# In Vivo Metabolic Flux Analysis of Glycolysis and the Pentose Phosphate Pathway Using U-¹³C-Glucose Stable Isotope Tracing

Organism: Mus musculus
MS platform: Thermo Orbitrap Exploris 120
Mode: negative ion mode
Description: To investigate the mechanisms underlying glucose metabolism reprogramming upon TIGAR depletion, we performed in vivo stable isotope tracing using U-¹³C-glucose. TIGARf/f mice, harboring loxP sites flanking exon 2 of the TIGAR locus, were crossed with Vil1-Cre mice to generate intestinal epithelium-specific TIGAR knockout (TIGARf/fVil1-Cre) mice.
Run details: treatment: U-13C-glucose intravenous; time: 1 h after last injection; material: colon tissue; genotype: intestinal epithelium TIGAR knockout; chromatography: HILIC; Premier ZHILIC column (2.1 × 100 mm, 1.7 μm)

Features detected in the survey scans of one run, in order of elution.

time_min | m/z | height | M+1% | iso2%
6.85 | 201.0255 | 1.1e6 | - | -
6.86 | 133.0143 | 1.8e6 | - | -
6.87 | 134.8947 | 3.4e5 | - | -
6.87 | 78.9590 | 2.7e5 | - | -
6.88 | 96.9696 | 2.4e5 | - | -
6.90 | 272.8832 | 1.2e6 | - | -
6.90 | 237.8712 | 9.2e5 | - | -
6.90 | 239.8715 | 5.7e5 | - | -
6.90 | 134.0472 | 2.7e5 | - | -
6.90 | 176.8953 | 2.4e5 | - | -
6.91 | 234.8722 | 8.6e5 | - | -
6.91 | 240.8708 | 1.4e6 | - | -
6.91 | 156.8948 | 2.7e5 | - | -
6.92 | 242.8728 | 5.6e5 | - | -
6.92 | 160.8927 | 3.2e5 | - | -
6.92 | 164.8955 | 2.0e5 | - | -
6.92 | 238.8701 | 1.0e6 | - | -
6.92 | 162.8934 | 4.6e5 | - | -
6.93 | 236.8705 | 5.5e5 | - | -
6.93 | 159.8939 | 3.2e5 | - | -
6.93 | 145.0983 | 5.9e5 | - | -
6.94 | 115.0037 | 5.2e5 | - | -
6.94 | 117.9287 | 4.0e5 | - | -
6.94 | 273.8831 | 2.6e5 | - | -
6.95 | 154.9474 | 1.2e6 | - | -
6.95 | 78.9590 | 2.3e5 | - | -
6.95 | 96.9696 | 2.5e5 | - | -
6.96 | 141.0170 | 6.9e5 | - | -
6.98 | 201.0255 | 1.3e6 | - | -
6.98 | 117.9287 | 3.8e5 | - | -
6.99 | 162.8934 | 2.6e5 | - | -
7.00 | 179.0561 | 2.3e5 | - | -
7.00 | 145.0983 | 4.1e5 | - | -
7.02 | 134.8947 | 2.9e5 | - | -
7.02 | 172.9579 | 8.6e5 | - | -
7.02 | 89.0244 | 4.4e5 | - | -
7.02 | 176.8953 | 2.2e5 | - | -
7.03 | 115.0037 | 5.1e5 | - | -
7.03 | 117.9287 | 3.7e5 | - | -
7.03 | 168.9894 | 2.7e5 | - | -
7.04 | 154.9474 | 1.3e6 | - | -
7.04 | 141.0170 | 7.4e5 | - | -
7.05 | 78.9590 | 2.2e5 | - | -
7.05 | 96.9696 | 2.1e5 | - | -
7.06 | 134.8947 | 2.9e5 | - | -
7.06 | 176.8953 | 2.4e5 | - | -
7.07 | 201.0255 | 1.3e6 | - | -
7.07 | 172.9579 | 8.4e5 | - | -
7.07 | 117.9287 | 4.0e5 | - | -
7.08 | 232.9247 | 4.6e5 | - | -
7.08 | 115.0037 | 4.3e5 | - | -
7.10 | 78.9590 | 2.9e5 | - | -
7.12 | 134.8947 | 2.9e5 | - | -
7.12 | 96.9696 | 2.3e5 | - | -
7.13 | 115.0037 | 5.1e5 | - | -
7.13 | 134.0472 | 2.5e5 | - | -
7.15 | 168.9894 | 2.7e5 | - | -
7.15 | 111.0088 | 7.6e5 | - | -
7.15 | 117.9287 | 4.0e5 | - | -
7.15 | 134.8947 | 3.0e5 | - | -
7.17 | 96.9696 | 2.7e5 | - | -
7.17 | 117.9287 | 4.3e5 | - | -
7.19 | 115.0037 | 5.4e5 | - | -
7.19 | 134.0472 | 2.4e5 | - | -
7.19 | 195.9058 | 1.2e6 | - | -
7.19 | 78.9590 | 6.1e5 | - | -
7.19 | 173.0092 | 2.5e5 | - | -
7.20 | 663.9120 | 2.3e5 | - | -
7.21 | 133.0143 | 1.4e6 | - | -
7.21 | 111.0088 | 1.3e6 | - | -
7.21 | 154.9474 | 8.0e5 | - | -
7.21 | 78.9590 | 7.3e5 | - | -
7.21 | 176.8953 | 3.5e5 | - | -
7.21 | 134.8947 | 2.8e5 | - | -
7.21 | 96.9696 | 2.8e5 | - | -
7.21 | 129.0194 | 2.4e5 | - | -
7.22 | 581.9093 | 2.4e5 | 35 | -
7.22 | 117.9287 | 4.1e5 | - | -
7.22 | 168.9893 | 3.1e5 | - | -
7.22 | 543.9531 | 8.7e5 | 26 | -
7.22 | 442.0171 | 6.2e5 | 14 | 6
7.23 | 543.9653 | 7.8e5 | 12 | -
7.23 | 463.9865 | 5.5e5 | - | -
7.23 | 271.4728 | 5.4e5 | - | -
7.23 | 192.9114 | 4.2e5 | - | -
7.23 | 559.9404 | 4.2e5 | - | -
7.23 | 565.9475 | 2.4e5 | - | -
7.23 | 236.9528 | 2.4e5 | - | -
7.23 | 625.9563 | 2.2e5 | 29 | -
7.23 | 603.9741 | 7.3e5 | 27 | -
7.23 | 78.9590 | 7.1e5 | - | -
7.23 | 112.0517 | 5.4e5 | - | -
7.23 | 172.9579 | 5.2e5 | - | -
7.23 | 532.9682 | 3.8e5 | - | -
7.23 | 177.9031 | 2.0e5 | - | -
7.24 | 115.0037 | 5.1e5 | - | -
7.24 | 168.9894 | 2.9e5 | - | -
7.24 | 265.1479 | 3.3e5 | - | -
7.24 | 134.0176 | 2.4e5 | - | -
7.24 | 166.9837 | 2.2e5 | - | -
7.24 | 581.9214 | 2.2e5 | - | -
7.25 | 565.9347 | 4.5e5 | 28 | -
7.25 | 117.9287 | 4.3e5 | 10 | -
7.25 | 523.9891 | 2.3e5 | 40 | 25
7.26 | 201.0255 | 1.2e6 | - | -
7.26 | 176.8953 | 3.2e5 | - | -
7.29 | 117.9287 | 4.3e5 | - | -
7.29 | 168.9894 | 2.6e5 | - | -
7.29 | 179.0561 | 2.2e5 | - | -
7.30 | 192.0231 | 2.0e5 | - | -
7.30 | 96.9696 | 2.3e5 | - | -
7.32 | 172.9579 | 6.5e5 | - | -
7.33 | 117.9287 | 4.2e5 | - | -
7.34 | 201.0255 | 1.3e6 | - | -
7.35 | 78.9590 | 4.1e5 | - | -
7.36 | 172.9579 | 7.3e5 | - | -
7.36 | 176.8953 | 2.5e5 | - | -
7.36 | 154.9474 | 1.1e6 | - | -
7.36 | 141.0170 | 6.5e5 | - | -
7.37 | 154.9474 | 1.1e6 | - | -
7.38 | 111.0088 | 2.5e5 | - | -
7.38 | 168.9894 | 3.0e5 | - | -
7.39 | 133.0143 | 7.8e5 | - | -
7.39 | 78.9590 | 3.2e5 | - | -
7.40 | 176.8953 | 2.4e5 | - | -
7.41 | 178.9837 | 2.1e5 | - | -
7.41 | 141.0170 | 7.5e5 | - | -
7.42 | 78.9590 | 3.2e5 | - | -
7.42 | 117.9287 | 4.0e5 | - | -
7.44 | 172.9579 | 8.2e5 | - | -
7.45 | 154.9474 | 1.2e6 | - | -
7.45 | 201.0255 | 1.4e6 | - | -
7.45 | 166.9838 | 2.6e5 | - | -
7.47 | 141.0170 | 8.1e5 | - | -
7.48 | 134.0472 | 2.3e5 | - | -
7.50 | 217.0030 | 6.5e5 | - | -
7.50 | 133.0143 | 6.0e5 | - | -
7.51 | 201.0255 | 1.4e6 | - | -
7.51 | 154.9474 | 1.2e6 | - | -
7.51 | 191.0197 | 3.6e5 | - | -
7.52 | 196.9943 | 4.1e5 | - | -
7.52 | 117.9287 | 3.9e5 | - | -
7.53 | 141.0170 | 8.2e5 | - | -
7.54 | 191.0198 | 3.3e5 | - | -
7.54 | 168.9894 | 2.9e5 | - | -
7.54 | 203.0231 | 2.4e5 | - | -
7.55 | 201.0255 | 1.4e6 | - | -
7.56 | 134.0472 | 2.2e5 | - | -
7.57 | 141.0170 | 8.5e5 | - | -
7.57 | 96.9696 | 2.0e5 | - | -
7.57 | 168.9893 | 2.9e5 | - | -
7.58 | 133.0143 | 5.7e5 | - | -
7.59 | 172.9579 | 7.8e5 | - | -
7.59 | 85.0043 | 2.7e5 | - | -
7.61 | 154.9474 | 1.2e6 | - | -
7.62 | 201.0255 | 1.5e6 | - | -
7.62 | 168.9893 | 2.9e5 | - | -
7.63 | 217.0030 | 6.8e5 | - | -
7.63 | 115.0037 | 2.0e5 | - | -
7.64 | 168.9893 | 2.8e5 | - | -
7.65 | 191.0197 | 2.8e5 | - | -
7.67 | 201.0255 | 1.5e6 | - | -
7.67 | 117.9287 | 3.4e5 | - | -
7.67 | 191.0197 | 2.7e5 | - | -
7.71 | 191.0197 | 2.7e5 | - | -
7.73 | 117.9287 | 3.6e5 | - | -
7.74 | 195.9058 | 6.1e5 | - | -
7.75 | 172.9579 | 7.5e5 | - | -
7.75 | 191.0197 | 2.9e5 | - | -
7.77 | 360.9707 | 3.5e5 | - | -
7.77 | 341.9988 | 4.1e5 | - | -
7.78 | 345.0089 | 2.1e5 | - | -
7.78 | 338.9887 | 9.2e5 | - | -
7.78 | 154.9474 | 1.1e6 | - | -
7.80 | 96.9696 | 2.1e5 | - | -
7.81 | 376.9446 | 2.1e5 | - | -
7.81 | 117.9287 | 3.5e5 | - | -
7.82 | 168.9893 | 3.0e5 | 4 | -
7.82 | 134.0472 | 2.1e5 | - | -
7.82 | 112.0517 | 4.7e5 | - | -
7.82 | 202.0263 | 2.1e5 | - | -
7.83 | 117.9287 | 3.3e5 | - | -
7.83 | 141.0170 | 8.3e5 | - | -
7.83 | 195.9058 | 6.3e5 | - | -
7.84 | 172.9579 | 7.3e5 | - | -
7.85 | 166.9837 | 2.3e5 | - | -
7.86 | 112.0517 | 4.8e5 | - | -
7.86 | 168.9893 | 3.3e5 | - | -
7.86 | 85.0043 | 2.4e5 | - | -
7.86 | 134.8947 | 2.1e5 | - | -
7.88 | 203.0231 | 2.4e5 | - | -
7.88 | 154.9474 | 1.0e6 | - | -
7.89 | 141.0170 | 8.1e5 | - | -
7.89 | 168.9893 | 3.1e5 | - | -
7.90 | 195.9058 | 5.1e5 | - | -
7.90 | 196.9943 | 3.9e5 | - | -
7.90 | 85.0043 | 2.4e5 | - | -
7.92 | 117.9287 | 3.2e5 | - | -
7.93 | 168.9893 | 3.3e5 | - | -
7.94 | 154.9474 | 1.0e6 | - | -
7.94 | 117.9287 | 3.3e5 | - | -
7.95 | 195.9058 | 4.8e5 | - | -
7.96 | 172.9579 | 7.1e5 | - | -
7.97 | 195.9058 | 4.9e5 | - | -
7.97 | 85.0043 | 3.2e5 | - | -
7.99 | 168.9893 | 3.1e5 | - | -
7.99 | 141.0170 | 8.4e5 | - | -
8.03 | 196.9943 | 3.8e5 | - | -
8.03 | 168.9893 | 3.0e5 | - | -
8.04 | 117.9287 | 3.2e5 | - | -
8.05 | 172.9579 | 7.2e5 | - | -
8.05 | 195.9058 | 4.5e5 | - | -
8.07 | 134.8947 | 2.1e5 | - | -
8.09 | 117.9287 | 3.2e5 | - | -
8.09 | 168.9893 | 3.4e5 | - | -
8.10 | 141.0170 | 8.2e5 | - | -
8.11 | 117.9287 | 3.1e5 | - | -
8.15 | 117.9287 | 3.1e5 | - | -
8.15 | 141.0170 | 8.1e5 | - | -
8.18 | 154.9474 | 9.8e5 | - | -
8.18 | 85.0043 | 2.9e5 | - | -
8.19 | 146.9660 | 2.7e5 | - | -
8.19 | 117.9287 | 3.1e5 | - | -
8.23 | 141.0170 | 8.2e5 | - | -
8.23 | 146.9660 | 2.6e5 | - | -
8.24 | 195.9058 | 3.8e5 | - | -
8.24 | 116.9725 | 2.5e5 | - | -
8.25 | 196.9943 | 3.7e5 | - | -
8.26 | 116.9725 | 2.4e5 | - | -
8.27 | 117.9287 | 3.0e5 | - | -
8.30 | 116.9725 | 2.5e5 | - | -
8.31 | 217.0031 | 5.6e5 | - | -
8.34 | 117.9287 | 3.0e5 | - | -
8.38 | 196.9943 | 3.9e5 | - | -
8.41 | 141.0169 | 7.4e5 | - | -
8.41 | 117.9287 | 3.0e5 | - | -
8.43 | 89.0244 | 2.6e5 | - | -
8.44 | 168.9894 | 3.7e5 | - | -
8.45 | 146.9660 | 3.5e5 | - | -
8.46 | 141.0170 | 7.4e5 | - | -
8.47 | 85.0043 | 3.4e5 | - | -
8.48 | 146.9660 | 3.3e5 | - | -
8.48 | 117.9287 | 2.9e5 | - | -
8.51 | 154.9474 | 9.4e5 | - | -
8.51 | 236.9923 | 3.9e5 | - | -
8.52 | 85.0043 | 2.8e5 | - | -
8.52 | 146.9660 | 3.6e5 | - | -
8.53 | 172.9579 | 6.7e5 | - | -
8.57 | 172.9579 | 6.6e5 | - | -
8.57 | 154.9474 | 8.6e5 | - | -
8.57 | 112.0517 | 5.0e5 | - | -
8.58 | 196.9943 | 3.8e5 | - | -
8.60 | 141.0170 | 6.6e5 | - | -
8.62 | 201.0255 | 9.6e5 | - | -
8.62 | 85.0043 | 2.4e5 | - | -
8.63 | 119.9470 | 2.0e5 | - | -
8.65 | 154.9474 | 9.1e5 | - | -
8.69 | 168.9894 | 4.4e5 | - | -
8.69 | 117.9287 | 3.2e5 | - | -
8.69 | 154.9474 | 8.9e5 | - | -
8.71 | 168.9894 | 4.3e5 | - | -
8.71 | 85.0043 | 2.4e5 | - | -
8.72 | 119.9470 | 2.1e5 | - | -
8.72 | 117.9287 | 2.9e5 | - | -
8.76 | 196.9943 | 4.0e5 | - | -
8.77 | 154.9474 | 8.8e5 | - | -
8.80 | 117.9287 | 3.0e5 | - | -
8.80 | 168.9894 | 4.5e5 | - | -
8.82 | 117.9287 | 2.8e5 | - | -
8.84 | 154.9474 | 8.7e5 | - | -
8.84 | 73.0295 | 2.0e5 | - | -
8.86 | 196.9943 | 3.8e5 | 6 | -
8.87 | 168.9894 | 4.9e5 | - | -
8.88 | 117.9287 | 3.0e5 | - | -
8.89 | 141.0169 | 5.0e5 | - | -
8.89 | 154.9474 | 8.7e5 | - | -
8.89 | 119.9470 | 2.2e5 | - | -
8.90 | 141.0169 | 5.0e5 | - | -
8.93 | 168.9894 | 5.0e5 | - | -
8.93 | 196.9943 | 3.7e5 | - | -
8.96 | 141.0169 | 4.8e5 | - | -
8.98 | 141.0169 | 4.5e5 | - | -
9.00 | 141.0169 | 4.5e5 | - | -
9.01 | 270.1347 | 2.1e5 | - | -
9.03 | 168.9894 | 5.2e5 | - | -
9.03 | 141.0169 | 4.6e5 | - | -
9.03 | 73.0295 | 2.2e5 | - | -
9.03 | 172.9579 | 6.9e5 | - | -
9.06 | 119.9470 | 2.3e5 | - | -
9.07 | 168.9894 | 5.8e5 | - | -
9.07 | 117.9287 | 2.7e5 | - | -
9.09 | 141.0169 | 4.6e5 | - | -
9.11 | 85.0043 | 3.8e5 | - | -
9.11 | 117.9287 | 2.7e5 | - | -
9.12 | 168.9894 | 5.4e5 | - | -
9.12 | 119.9470 | 2.4e5 | - | -
9.12 | 73.0295 | 2.2e5 | - | -
9.13 | 141.0169 | 4.4e5 | - | -
9.15 | 117.9287 | 2.7e5 | - | -
9.15 | 154.9474 | 8.7e5 | - | -
9.16 | 119.9470 | 2.2e5 | - | -
9.17 | 293.1753 | 2.4e5 | - | -
9.17 | 117.9287 | 2.6e5 | - | -
9.17 | 141.0170 | 4.4e5 | - | -
9.17 | 196.9943 | 3.8e5 | - | -
9.19 | 209.1547 | 3.8e5 | - | -
9.21 | 168.9894 | 5.2e5 | - | -
9.23 | 119.9470 | 2.2e5 | - | -
9.24 | 119.9470 | 2.4e5 | - | -
9.26 | 94.9806 | 2.1e5 | - | -
9.27 | 172.9579 | 6.2e5 | - | -
9.28 | 119.9470 | 2.3e5 | - | -
9.30 | 168.9894 | 5.5e5 | - | -
9.30 | 384.9715 | 4.3e5 | - | -
9.31 | 154.9474 | 8.9e5 | - | -
9.31 | 119.9470 | 2.4e5 | - | -
9.32 | 168.9894 | 5.5e5 | - | -
9.33 | 141.0170 | 4.2e5 | - | -
9.34 | 117.9287 | 2.9e5 | - | -
9.35 | 196.9943 | 3.7e5 | - | -
9.35 | 85.0043 | 3.8e5 | - | -
9.36 | 256.2363 | 2.5e5 | - | -
9.36 | 134.0472 | 2.2e5 | - | -
9.37 | 141.0170 | 4.1e5 | - | -
9.37 | 194.9058 | 8.8e5 | - | -
9.38 | 154.9474 | 8.6e5 | - | -
9.38 | 168.9894 | 6.1e5 | 4 | -
9.38 | 283.2643 | 5.1e5 | - | -
9.39 | 172.9579 | 6.8e5 | - | -
9.40 | 154.9474 | 8.6e5 | - | -
9.40 | 194.9058 | 9.3e5 | - | -
9.41 | 117.9287 | 2.5e5 | - | -
9.41 | 196.9943 | 3.7e5 | - | -
9.42 | 112.0517 | 4.2e5 | - | -
9.42 | 119.9470 | 2.3e5 | - | -
9.45 | 141.0169 | 4.1e5 | - | -
9.45 | 117.9287 | 2.9e5 | - | -
9.45 | 119.9470 | 2.4e5 | - | -
9.45 | 168.9894 | 5.7e5 | - | -
9.47 | 73.0295 | 2.2e5 | - | -
9.47 | 141.0170 | 4.2e5 | - | -
9.47 | 119.9470 | 2.4e5 | - | -
9.48 | 253.2173 | 2.4e5 | - | -
9.49 | 117.9287 | 2.6e5 | - | -
9.49 | 146.9660 | 6.3e5 | - | -
9.50 | 196.9943 | 3.7e5 | - | -
9.50 | 85.0043 | 3.4e5 | - | -
